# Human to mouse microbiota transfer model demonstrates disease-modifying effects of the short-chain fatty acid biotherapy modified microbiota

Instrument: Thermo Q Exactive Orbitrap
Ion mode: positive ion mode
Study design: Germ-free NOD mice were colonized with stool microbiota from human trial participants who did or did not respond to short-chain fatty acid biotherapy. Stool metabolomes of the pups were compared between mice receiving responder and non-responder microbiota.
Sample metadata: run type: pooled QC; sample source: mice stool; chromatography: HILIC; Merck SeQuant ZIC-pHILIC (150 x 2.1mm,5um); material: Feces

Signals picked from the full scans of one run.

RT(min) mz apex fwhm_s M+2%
22.05 199.1084 3.7e7 18 -
22.05 423.1245 6.5e6 17 -
22.07 185.1403 1.1e7 21 -
22.21 147.1131 1.4e8 13 -
22.21 130.0866 4.1e7 13 -
22.46 378.1764 7.0e6 44 -
23.49 175.1194 3.3e8 23 -
23.49 185.1278 1.1e7 23 -
23.98 123.0555 1.7e7 46 -
23.98 115.0868 7.5e6 31 -
24.00 255.0980 4.2e7 47 2
24.00 132.1134 2.5e7 30 -
27.18 213.0993 6.9e6 202 -
27.22 212.0956 8.8e7 210 -
27.45 340.2598 3.2e8 88 -
27.45 276.1963 4.6e7 30 -
27.45 239.1284 1.1e7 27 -
27.45 341.7644 5.9e6 34 -
27.47 453.3443 1.8e8 35 -
27.50 227.1759 1.1e8 34 1
27.50 470.3710 3.6e7 33 -
27.50 163.0758 8.6e6 26 -
27.53 454.3476 5.0e7 33 2
27.55 200.2015 6.4e6 21 -
28.33 453.8459 5.9e6 83 -
28.36 341.2628 3.1e7 88 -
28.38 679.5121 6.4e7 42 10
28.38 696.5389 8.0e6 42 -
28.42 340.7613 1.3e8 88 -
